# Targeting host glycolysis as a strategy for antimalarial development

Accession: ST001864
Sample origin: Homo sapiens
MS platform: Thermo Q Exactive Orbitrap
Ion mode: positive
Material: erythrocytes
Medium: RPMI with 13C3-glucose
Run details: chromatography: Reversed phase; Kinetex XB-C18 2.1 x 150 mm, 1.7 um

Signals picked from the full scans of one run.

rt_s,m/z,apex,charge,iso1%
77,688.640,4.0e6,-,-
77,688.594,4.0e6,-,-
77,797.265,3.8e6,-,-
77,757.503,3.2e6,2,67
77,658.612,2.9e6,-,-
77,721.526,2.6e6,-,-
77,658.655,2.4e6,-,-
77,120.048,2.2e6,-,-
77,757.951,1.6e6,-,-
77,841.668,1.5e6,3,87
77,721.621,1.4e6,3,136
77,890.587,1.3e6,-,-
77,689.321,1.3e6,-,-
77,721.860,1.3e6,3,95
77,757.653,1.2e6,-,-
77,631.172,9.9e5,-,-
77,797.529,9.8e5,-,-
77,794.680,9.6e5,-,-
77,687.183,8.3e5,2,107
77,754.347,8.2e5,-,-
78,841.279,6.8e6,-,-
78,797.212,6.4e6,-,-
78,688.548,5.3e6,1,16
78,757.402,4.8e6,-,-
78,688.457,4.7e6,-,-
78,721.193,4.4e6,-,-
78,757.102,3.8e6,1,70
78,658.569,3.4e6,-,-
78,796.897,3.0e6,1,80
78,688.731,2.7e6,2,63
78,797.369,2.6e6,-,-
78,658.742,2.1e6,-,-
78,658.829,1.8e6,-,-
78,659.396,1.8e6,-,-
78,687.820,1.5e6,2,112
78,794.738,1.4e6,-,-
78,659.439,1.4e6,-,-
78,631.212,1.4e6,-,-
78,659.351,1.3e6,-,-
78,721.812,9.8e5,3,123
78,794.788,9.1e5,-,-
78,720.385,9.0e5,-,-
78,754.999,9.0e5,-,-
78,631.377,8.1e5,-,-
78,839.060,7.7e5,-,-
78,725.052,6.7e5,-,-
78,718.386,6.0e5,-,-
78,757.252,8.6e6,1,18
78,721.241,6.9e6,1,17
78,797.054,6.6e6,-,-
78,721.288,6.3e6,-,-
78,797.002,5.8e6,1,24
78,797.107,4.8e6,-,-
78,841.224,4.4e6,1,53
78,688.684,2.9e6,-,-
78,721.479,2.8e6,-,-
78,797.424,2.7e6,-,-
78,658.526,2.4e6,1,20
78,841.613,2.3e6,-,-
78,757.052,2.3e6,2,114
78,841.002,2.2e6,-,-
78,721.575,2.1e6,3,129
78,797.843,1.9e6,-,-
78,796.845,1.9e6,-,-
78,719.285,1.6e6,-,-
78,756.599,1.3e6,-,-
78,689.047,1.2e6,2,69
78,688.274,1.2e6,-,-
78,756.551,1.1e6,-,-
78,796.000,9.9e5,-,-
78,796.422,9.7e5,-,-
78,662.048,8.5e5,-,-
78,796.315,8.3e5,-,-
78,659.480,8.0e5,-,-
78,726.957,5.7e5,-,-
79,79.022,2.2e9,-,-
79,841.334,7.2e6,-,-
79,841.446,5.5e6,-,-
79,688.365,3.6e6,1,70
79,721.099,3.3e6,3,151
79,658.700,3.1e6,-,-
79,721.050,2.9e6,3,175
79,842.168,2.7e6,-,-
79,722.002,2.5e6,-,-
79,689.139,2.0e6,-,-
79,658.787,1.8e6,-,-
79,721.003,1.7e6,-,-
79,798.158,1.6e6,-,-
79,720.479,1.5e6,-,-
79,659.306,1.4e6,-,-
79,797.791,1.3e6,-,-
79,720.526,1.1e6,-,-
79,631.337,9.5e5,-,-
79,797.476,7.8e5,-,-
79,687.599,6.4e5,-,-
79,757.602,1.9e6,-,-
79,686.455,1.2e6,-,-
79,689.413,1.1e6,-,-
79,754.399,7.4e5,-,-
79,891.591,6.1e5,-,-
79,838.990,5.1e5,-,-
80,393.286,3.0e6,1,25
80,689.276,2.6e6,-,-
80,798.107,2.1e6,-,-
80,890.708,2.0e6,-,-
80,658.872,2.0e6,-,-
80,688.822,1.1e6,-,-
80,157.028,9.7e5,-,-
80,689.457,9.4e5,-,-
80,841.945,8.9e5,-,-
81,79.022,3.5e9,-,-
81,81.020,1.1e6,-,-
81,689.005,8.8e5,-,-
81,160.497,7.4e5,-,-
81,102.007,6.5e5,-,-
81,148.061,8.6e6,-,-
81,144.988,3.8e6,-,-
81,158.035,2.8e6,-,-
81,247.144,2.5e6,-,-
81,421.317,2.1e6,-,-
81,256.960,1.7e6,-,-
81,176.009,1.3e6,-,-
81,308.973,9.7e5,-,-
81,184.995,8.3e5,-,-
81,250.928,7.7e5,-,-
81,293.926,6.3e5,-,-
81,213.963,6.0e5,-,-
81,102.056,5.4e5,-,-
82,287.978,2.2e6,-,-
82,146.007,1.3e6,-,-
82,277.950,1.1e6,-,-
82,157.515,8.0e5,-,-
82,78.014,5.4e5,-,-
82,166.502,4.8e5,-,-
82,269.968,3.5e5,-,-
83,79.022,3.7e9,1,2
83,157.035,1.8e8,1,4
83,80.021,3.1e7,-,-
83,134.045,8.3e6,-,-
83,230.959,2.1e6,-,-
83,281.900,2.1e6,-,-
83,291.929,1.5e6,-,-
83,146.986,1.2e6,-,-
83,259.984,5.3e5,-,-
83,161.027,4.9e5,-,-
83,228.965,4.4e5,-,-
83,248.932,1.0e6,-,-
83,232.956,8.7e5,-,-
83,718.188,4.2e5,-,-
84,209.965,2.0e6,-,-
84,283.897,1.3e6,-,-
84,246.931,1.3e6,-,-
84,310.969,5.7e5,-,-
84,136.076,4.2e5,-,-
84,65.995,1.3e6,-,-
84,81.015,1.3e6,-,-
84,157.029,1.1e6,-,-
84,138.000,1.0e6,-,-
84,83.017,8.4e5,-,-
85,145.988,2.1e6,-,-
85,85.077,4.5e5,-,-
85,118.508,4.1e5,-,-
85,260.956,3.6e5,-,-
86,79.022,3.3e9,1,0
86,134.045,1.4e7,1,5
86,137.002,5.5e6,-,-
86,167.487,1.9e6,-,-
86,150.951,1.7e6,-,-
86,153.489,1.3e6,-,-
86,74.025,7.1e5,-,-
86,258.961,6.4e5,-,-
86,76.040,5.5e5,-,-
86,328.019,4.0e5,-,-
86,155.991,3.4e5,-,-
86,80.025,7.2e7,-,-
86,301.958,1.9e6,-,-
86,240.988,1.1e6,-,-
86,107.001,8.4e5,-,-
86,178.946,8.1e5,-,-
86,162.974,6.9e5,-,-
86,172.977,6.6e5,-,-
87,273.963,3.2e6,-,-
87,195.949,2.7e6,-,-
87,116.035,1.3e6,-,-
87,263.934,1.2e6,-,-
87,473.119,6.6e5,-,-
87,130.159,3.9e5,-,-
87,203.053,3.4e5,-,-
87,152.952,3.3e5,-,-
88,113.108,2.2e6,-,-
88,88.040,1.8e6,-,-
88,722.004,6.8e5,-,-
88,116.006,5.7e5,-,-
88,265.931,5.6e5,-,-
88,167.954,5.4e5,-,-
88,156.027,4.3e5,-,-
89,79.022,3.1e9,-,-
89,245.968,1.4e6,-,-
89,427.095,8.5e5,-,-
89,157.030,7.8e5,-,-
90,81.018,1.5e8,-,-
90,274.103,4.5e5,-,-
90,185.965,4.3e5,-,-
90,275.958,4.0e5,-,-
91,81.015,7.7e5,-,-
92,123.056,1.2e7,1,7
92,150.058,7.5e5,-,-
93,86.097,5.1e6,1,6
93,182.081,2.0e6,1,11
93,136.076,9.0e5,-,-
93,165.055,4.8e5,-,-
93,118.508,3.6e5,-,-
93,132.102,1.3e7,1,7
93,100.076,6.8e6,-,-
93,74.061,6.7e6,-,-
93,271.188,1.4e6,-,-
93,88.507,5.2e5,-,-
93,219.048,3.2e5,-,-
95,81.027,4.3e6,-,-
95,338.102,4.6e5,-,-
95,146.007,4.1e5,-,-
96,79.022,1.9e9,-,-
96,149.024,2.8e6,-,-
96,114.092,2.7e6,-,-
96,223.944,1.5e6,-,-
98,79.022,1.5e9,-,-
98,80.021,1.4e7,-,-
98,93.038,4.9e5,-,-
98,81.018,8.5e7,-,-
100,132.102,1.0e7,-,-
100,320.091,2.9e6,1,12
100,346.047,6.4e5,-,-
100,241.155,3.6e5,-,-
100,330.073,1.5e6,-,-
100,65.995,5.4e5,-,-
100,91.022,4.6e5,-,-
101,79.024,1.1e7,-,-
101,179.049,7.5e5,-,-
101,290.135,7.2e5,-,-
101,310.096,6.4e5,-,-
101,81.018,8.0e7,-,-
101,615.175,6.7e5,-,-
105,79.015,1.3e6,-,-
105,79.029,9.1e5,-,-
105,267.970,5.8e5,-,-
105,311.996,3.7e5,-,-
105,308.091,4.5e7,1,10
106,236.992,4.8e5,-,-
107,114.092,2.9e6,-,-
107,128.951,1.7e6,-,-
107,81.020,4.0e5,-,-
107,346.038,3.2e5,-,-
108,79.022,1.2e9,-,-
108,396.979,3.3e5,-,-
108,233.059,3.7e5,-,-
109,233.982,1.1e6,-,-
109,348.071,6.1e5,-,-
110,79.031,3.9e5,-,-
111,172.957,3.3e5,-,-
112,81.018,5.9e7,-,-
112,80.021,8.2e6,-,-
113,128.951,2.0e6,-,-
113,113.108,2.3e6,-,-
113,79.030,5.8e5,-,-
114,166.943,4.1e5,-,-
115,111.117,7.0e5,-,-
115,100.015,3.9e5,-,-
116,128.951,2.3e6,-,-
116,188.071,4.1e5,-,-
117,79.029,7.6e5,-,-
117,131.930,3.8e5,-,-
118,97.512,7.3e5,-,-
118,149.941,4.1e5,-,-
119,274.092,3.3e5,-,-
119,81.027,1.7e6,-,-
120,79.022,7.3e8,-,-
122,98.513,3.4e5,-,-
123,158.962,4.1e6,-,-
123,79.029,5.7e5,-,-
124,80.021,5.1e6,-,-
124,109.020,4.6e5,-,-
124,81.521,4.2e5,-,-
125,79.022,6.4e8,1,0
127,79.030,3.6e5,-,-
128,81.018,1.9e7,-,-
129,79.024,2.9e6,-,-
132,79.024,2.9e6,-,-
133,79.020,3.4e6,-,-
133,79.020,3.1e6,-,-
136,131.974,5.6e5,-,-
137,74.061,1.0e7,-,-
137,70.014,7.5e5,-,-
137,125.961,5.4e5,-,-
137,161.970,4.9e5,-,-
137,143.959,4.4e5,-,-
137,172.977,3.2e5,-,-
138,141.959,1.3e6,-,-
138,135.946,9.1e5,-,-
138,107.951,6.4e5,-,-
138,116.972,6.1e5,-,-
138,163.940,5.3e5,-,-
138,257.248,4.6e5,-,-
138,307.585,4.3e5,-,-
138,445.120,3.3e5,-,-
139,74.061,8.4e6,-,-
142,79.022,3.0e8,-,-
142,307.083,1.8e6,-,-
142,81.026,7.0e5,-,-
145,81.026,6.1e5,-,-
146,130.050,2.0e6,1,6
146,153.956,3.7e5,-,-
149,139.988,6.1e5,-,-
149,111.021,5.8e5,-,-
149,81.026,5.3e5,-,-
149,102.034,4.7e5,-,-
153,79.022,2.2e8,-,-
153,115.965,7.1e5,-,-
153,238.928,5.3e5,-,-
154,166.086,4.2e6,1,10
154,120.081,3.4e6,1,12
154,182.985,5.2e5,-,-
155,184.986,9.4e5,-,-
155,159.969,5.8e5,-,-
155,100.076,9.3e6,-,-
155,186.981,3.3e5,-,-
156,210.933,4.5e5,-,-
159,79.022,2.0e8,-,-
163,74.061,9.4e6,-,-
165,100.076,1.1e7,-,-
167,79.022,1.9e8,-,-
169,79.022,1.7e8,-,-
171,79.022,1.5e8,-,-
173,79.022,1.4e8,-,-
176,100.076,1.2e7,-,-
